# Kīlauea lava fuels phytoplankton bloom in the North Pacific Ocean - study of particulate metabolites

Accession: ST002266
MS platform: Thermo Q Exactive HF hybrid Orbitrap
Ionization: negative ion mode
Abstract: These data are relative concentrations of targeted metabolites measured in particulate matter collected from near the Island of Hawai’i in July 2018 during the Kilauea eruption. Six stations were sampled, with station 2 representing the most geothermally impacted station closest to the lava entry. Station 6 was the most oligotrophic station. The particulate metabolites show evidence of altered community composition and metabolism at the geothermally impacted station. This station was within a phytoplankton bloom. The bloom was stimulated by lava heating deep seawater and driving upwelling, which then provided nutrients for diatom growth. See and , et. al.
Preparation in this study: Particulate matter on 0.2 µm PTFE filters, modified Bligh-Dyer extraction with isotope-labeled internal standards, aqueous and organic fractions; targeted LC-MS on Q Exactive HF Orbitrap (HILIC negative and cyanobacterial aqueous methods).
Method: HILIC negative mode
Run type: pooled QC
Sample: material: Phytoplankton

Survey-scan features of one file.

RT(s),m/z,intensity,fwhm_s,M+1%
580,210.937,5.5e4,8,-
581,61.002,2.2e5,5,-
581,110.933,9.4e4,49,-
581,186.891,8.5e4,34,-
582,132.056,2.3e5,6,-
582,136.880,1.6e5,7,-
582,171.066,1.5e5,6,-
582,209.844,8.4e4,26,-
582,204.857,4.6e4,7,-
583,166.036,2.2e5,12,-
583,170.937,5.8e4,9,-
584,210.840,1.5e5,25,-
586,108.936,2.5e5,57,-
586,214.080,1.3e5,18,-
586,152.995,7.8e4,6,-
586,169.098,5.7e4,22,-
587,187.883,1.0e5,33,-
587,231.904,8.2e4,17,-
587,95.957,6.1e4,43,-
588,120.954,2.3e5,47,-
588,197.808,2.3e5,5,-
588,232.901,1.8e5,26,-
588,93.960,1.7e5,45,-
588,257.939,1.4e5,22,-
588,205.849,9.8e4,28,-
588,268.762,8.7e4,14,-
588,152.926,7.6e4,40,-
588,60.974,6.2e4,20,-
589,216.934,4.6e4,12,-
590,209.934,1.7e5,40,-
590,190.900,7.0e4,24,-
590,192.874,5.5e4,6,-
590,128.864,4.6e4,9,-
590,605.518,3.9e4,6,-
590,129.091,3.1e4,5,-
591,188.903,9.4e4,24,-
591,211.931,8.9e4,41,-
591,117.091,3.8e4,9,-
591,216.856,1.0e5,37,-
591,214.945,8.5e4,9,-
591,338.707,4.9e4,10,-
592,212.862,1.1e5,29,-
592,332.916,8.8e4,38,-
592,270.760,6.6e4,27,-
592,259.921,5.2e4,5,-
592,164.936,4.5e4,7,-
593,212.948,1.5e5,15,-
593,306.863,1.2e5,14,-
593,189.880,1.0e5,37,-
593,626.132,5.7e4,50,-
594,212.940,2.1e5,14,-
594,214.937,1.8e5,12,-
594,310.857,1.2e5,11,-
594,331.919,6.9e4,32,-
594,212.928,4.5e4,11,-
595,308.860,2.0e5,10,-
595,287.912,1.8e5,48,-
595,319.736,1.7e5,23,-
595,314.906,1.7e5,27,-
595,171.066,1.1e5,10,-
595,122.951,9.5e4,47,-
595,292.868,9.3e4,28,-
595,276.932,7.5e4,39,-
595,111.019,4.4e4,10,-
596,229.807,2.5e5,33,-
596,311.912,8.8e4,41,-
596,605.543,6.2e4,53,-
596,291.899,4.3e4,7,-
596,249.057,3.6e4,10,-
597,321.733,2.0e5,25,-
597,187.097,1.1e5,9,-
597,282.771,1.0e5,11,-
597,171.914,5.9e4,52,-
598,330.919,1.9e5,39,-
598,60.869,1.3e5,6,-
598,150.055,1.3e5,8,-
598,342.000,7.9e4,8,-
598,313.909,7.7e4,27,-
598,336.710,7.5e4,25,-
598,317.739,7.4e4,24,-
598,325.727,7.3e4,17,-
598,289.909,7.2e4,49,-
598,626.157,6.2e4,48,-
598,326.724,5.5e4,14,-
599,431.929,8.4e4,7,-
599,365.889,6.3e4,37,-
599,280.774,5.8e4,9,-
600,324.727,1.8e5,21,-
600,284.768,1.1e5,14,-
600,302.029,9.1e4,9,-
600,433.926,8.2e4,9,-
600,169.098,7.6e4,50,-
601,190.877,2.2e5,40,-
601,238.793,1.4e5,18,-
601,60.947,5.5e4,7,-
601,61.036,4.6e4,8,-
602,114.935,2.4e5,27,-
602,290.871,1.3e5,23,-
602,135.920,6.8e4,6,-
602,286.765,6.7e4,11,-
602,291.871,4.0e4,7,-
603,242.787,1.7e5,20,-
603,316.738,1.6e5,28,-
603,323.730,1.3e5,24,-
603,184.894,8.3e4,56,-
603,257.925,6.7e4,25,-
603,368.849,6.7e4,26,-
603,338.707,5.8e4,6,-
604,326.848,5.1e4,19,-
604,442.867,4.8e4,26,-
605,310.902,2.3e5,44,-
605,240.790,1.9e5,20,-
605,268.902,1.7e5,51,-
605,214.859,1.5e5,41,-
605,336.899,1.2e5,37,-
605,334.713,8.5e4,14,-
605,96.953,6.7e4,45,-
605,115.039,5.4e4,9,-
605,371.869,5.1e4,10,-
605,60.983,2.0e5,13,-
605,172.910,1.0e5,49,-
605,130.503,7.6e4,27,-
605,227.714,7.2e4,11,-
605,128.515,6.3e4,27,-
605,95.919,5.0e4,6,-
605,60.957,4.7e4,23,-
605,328.845,4.3e4,6,-
607,366.887,1.2e5,43,-
607,244.784,5.8e4,19,-
608,168.916,2.7e5,52,-
608,170.913,2.5e5,58,-
608,292.892,2.4e5,43,-
608,233.924,2.0e5,49,-
608,61.001,1.4e5,21,-
608,311.902,7.5e4,29,-
608,139.921,4.1e4,8,-
609,247.061,7.4e4,58,-
609,605.518,4.8e4,17,-
609,132.914,4.3e4,7,-
612,258.921,2.4e5,47,-
612,234.922,1.4e5,48,-
613,289.070,2.1e5,13,-
613,89.023,5.1e4,19,-
614,181.071,9.5e4,14,-
614,60.947,5.5e4,11,-
614,105.018,5.1e4,9,-
615,364.890,2.2e5,44,-
615,219.045,1.5e5,14,-
615,291.067,7.6e4,16,-
615,306.881,5.3e4,4,-
616,130.504,1.0e5,12,-
616,308.878,7.2e4,6,-
617,60.983,1.3e5,9,-
617,128.515,8.3e4,13,-
617,187.061,7.1e4,9,-
617,210.059,6.0e4,7,-
617,204.857,5.8e4,10,-
617,112.998,4.5e4,25,-
618,169.917,7.4e4,59,-
618,137.917,7.4e4,30,-
618,430.836,6.8e4,20,-
618,132.857,5.0e4,14,-
619,61.027,4.0e4,8,-
620,213.073,5.8e4,16,-
621,370.869,1.6e5,39,-
621,270.899,1.0e5,54,-
621,129.000,3.4e4,6,-
622,154.947,2.2e5,61,-
622,158.008,4.1e4,9,-
623,132.492,5.2e4,24,-
624,130.503,1.1e5,8,-
624,128.515,1.0e5,8,-
624,293.891,6.0e4,18,-
624,133.281,5.4e4,6,-
624,196.801,5.3e4,35,-
624,442.867,4.3e4,9,-
625,346.880,9.5e4,32,-
626,294.889,5.0e4,11,-
628,172.957,2.9e5,58,-
628,107.035,1.7e5,7,-
629,202.828,5.5e4,22,-
629,160.027,4.2e4,6,-
630,96.921,1.1e5,43,-
630,283.130,8.6e4,6,-
630,135.920,8.4e4,37,-
630,116.917,7.8e4,56,-
631,167.836,6.3e4,6,-
631,204.825,6.0e4,47,-
632,327.120,1.8e5,10,-
632,287.125,1.2e5,9,-
632,128.515,9.3e4,10,-
632,194.804,7.8e4,50,-
632,95.919,5.6e4,39,-
632,116.927,5.2e4,9,-
633,215.033,9.8e4,21,-
633,227.715,7.1e4,11,-
633,115.920,6.4e4,66,-
634,132.914,4.9e4,9,-
634,355.959,4.4e4,19,-
634,130.778,4.0e4,15,-
634,130.999,4.6e4,31,-
636,258.764,1.6e5,39,-
636,130.503,1.1e5,12,-
637,338.966,1.5e5,6,-
637,340.963,1.5e5,6,-
637,396.912,9.8e4,7,-
637,112.984,8.8e4,45,-
637,400.907,7.8e4,6,-
637,260.078,7.0e4,5,-
638,302.990,1.2e5,7,-
638,398.910,1.1e5,7,-
638,304.987,7.1e4,6,-
639,128.999,4.6e4,16,-
641,517.989,6.4e4,7,-
641,197.958,4.2e4,6,-
642,330.482,7.1e4,11,-
642,106.922,6.7e4,10,-
642,87.008,5.9e4,71,-
642,160.061,4.4e4,5,-
643,203.056,2.5e5,7,-
643,694.669,6.3e4,9,-
644,99.925,1.3e5,15,-
644,128.515,1.3e5,7,-
644,128.864,1.2e5,54,-
644,130.503,1.2e5,7,-
644,331.480,5.0e4,7,-
644,127.942,3.7e4,7,-
645,256.767,2.0e5,42,-
645,184.007,1.7e5,49,-
645,254.770,1.4e5,31,-
645,131.274,1.2e5,11,-
645,123.948,1.1e5,12,-
645,129.269,1.1e5,11,-
645,838.007,1.1e5,7,-
645,236.114,8.2e4,9,-
645,464.986,7.7e4,6,-
645,108.901,6.2e4,40,-
645,250.977,5.4e4,4,-
645,694.003,5.4e4,9,-
645,463.989,4.9e4,9,-
645,327.486,4.6e4,5,-
645,597.495,3.5e4,7,-
646,197.973,1.6e5,9,-
646,498.991,9.5e4,15,-
646,93.922,9.1e4,38,-
646,836.012,8.8e4,7,-
646,314.726,6.2e4,23,-
646,130.777,4.4e4,7,-
646,489.492,3.9e4,7,-
647,193.979,2.4e5,11,-
647,74.939,2.1e5,21,-
647,198.954,1.8e5,46,-
647,150.860,1.7e5,33,-
647,125.945,1.1e5,8,-
647,301.983,9.8e4,7,-
647,355.985,8.8e4,10,-
647,329.483,8.3e4,17,-
647,328.485,7.5e4,12,-
647,286.107,7.2e4,8,-
647,127.896,5.8e4,8,-
647,152.856,5.6e4,6,-
647,91.966,4.7e4,11,-
647,499.656,3.9e4,7,-
648,234.921,1.5e5,6,-
648,345.131,1.0e5,9,-
648,299.985,3.6e4,6,-
649,301.141,8.5e4,6,-
649,260.761,7.3e4,20,-
649,94.930,6.2e4,61,-
649,132.914,6.0e4,10,-
649,319.736,2.7e5,3,-
649,288.909,2.4e5,3,-
649,240.790,2.4e5,3,-
649,324.726,2.4e5,3,-
649,323.730,2.2e5,4,-
649,268.902,1.6e5,3,-
649,174.077,6.6e4,10,-
650,172.910,1.3e5,6,-
650,169.917,1.2e5,4,-
650,257.939,1.0e5,16,-
651,167.836,2.8e5,4,-
651,171.831,1.8e5,5,-
651,170.833,1.8e5,8,-
651,135.894,1.7e5,5,-
651,110.933,1.6e5,8,-
651,172.830,1.3e5,5,-
651,168.836,1.1e5,11,-
651,138.859,1.1e5,5,-
651,168.924,8.5e4,34,-
652,178.815,2.1e5,10,-
652,166.927,1.8e5,23,-
652,176.817,1.3e5,11,-
652,151.950,1.2e5,30,-
652,208.941,1.2e5,22,-
652,152.926,8.0e4,7,-
652,178.945,6.8e4,6,-
653,60.869,2.3e5,5,-
653,85.028,1.2e5,7,-
653,180.812,1.2e5,5,-
653,210.938,9.9e4,19,-
653,129.018,9.3e4,10,-
653,259.937,5.4e4,5,-
653,129.091,5.3e4,6,-
654,152.947,2.6e5,30,-
654,122.951,1.3e5,12,-
654,95.957,8.8e4,11,-
654,117.018,4.9e4,5,-
654,72.992,4.6e4,15,-
655,132.056,1.7e5,6,-
655,118.040,8.0e4,14,-
656,243.099,2.5e5,9,-
656,114.935,2.3e5,9,-
656,161.979,4.7e4,4,-
657,214.080,1.7e5,8,-
657,98.024,6.7e4,14,-
658,154.061,5.3e4,6,-
658,254.883,5.2e4,10,-
659,126.002,1.8e5,9,-
659,117.928,7.5e4,13,-
659,270.066,6.5e4,9,-
659,112.998,4.3e4,10,-
659,167.057,3.9e4,7,-
660,61.036,9.1e4,25,-
660,224.919,5.8e4,10,-
660,85.998,5.6e4,14,-
660,96.984,5.3e4,10,-
660,129.055,4.8e4,6,-
660,125.006,4.2e4,7,-
660,155.058,2.1e5,9,-
660,95.975,1.2e5,7,-
660,88.039,1.1e5,9,-
660,76.997,4.8e4,9,-
661,107.035,2.9e5,6,-
661,79.956,2.3e5,9,-
661,61.003,1.7e5,6,-
661,91.058,1.4e5,8,-
661,208.950,8.7e4,13,-
661,129.091,8.6e4,36,-
661,256.237,8.2e4,12,-
661,120.056,8.1e4,14,-
661,170.937,5.5e4,12,-
661,199.170,4.6e4,11,-
662,114.935,2.5e5,6,-
664,182.031,8.3e4,7,-
664,140.965,7.4e4,18,-
665,71.013,2.1e5,9,-
665,312.897,7.4e4,6,-
665,117.091,5.4e4,20,-
666,114.935,2.3e5,6,-
666,142.916,1.5e5,33,-
666,284.268,7.5e4,28,-
667,61.017,1.4e5,20,-
667,60.967,8.6e4,19,-
667,348.881,7.5e4,15,-
667,138.019,6.8e4,24,-
668,168.836,6.8e4,7,-
668,256.237,5.5e4,4,-
668,112.998,4.6e4,4,-
670,61.009,1.0e5,23,-
670,171.006,7.8e4,9,-
670,193.973,7.0e4,14,-
671,246.058,1.3e5,7,-
671,162.976,6.7e4,20,-
672,114.935,2.8e5,7,-
672,61.003,2.3e5,8,-
672,129.018,1.4e5,8,-
672,94.963,9.8e4,34,-
672,268.072,4.6e4,13,-
673,60.974,9.6e4,24,-
673,95.957,6.2e4,9,-
674,60.979,1.1e5,19,-
674,199.170,4.3e4,7,-
675,176.956,1.1e5,47,-
675,117.928,5.9e4,11,-
675,96.984,5.3e4,9,-
675,77.968,1.2e5,66,-
675,175.031,6.6e4,24,-
675,169.097,5.0e4,7,-
676,96.976,2.3e5,20,-
676,157.997,7.1e4,34,-
677,136.979,6.0e4,32,-
678,256.236,9.7e4,19,-
678,239.113,4.7e4,6,-
679,114.935,2.6e5,10,-
680,227.715,9.9e4,21,-
680,61.010,9.2e4,6,-
680,157.000,8.7e4,37,-
680,150.937,7.5e4,19,-
682,270.066,8.8e4,23,-
682,60.967,8.7e4,7,-
683,252.884,7.9e4,8,-
683,136.957,7.3e4,48,-
683,95.957,6.5e4,7,-
683,128.034,5.6e4,7,-
684,127.896,1.5e5,55,-
684,116.949,6.5e4,27,-
684,137.940,6.1e4,37,-
685,127.050,1.1e5,7,-
686,83.024,2.6e5,6,-
686,96.976,2.5e5,57,-
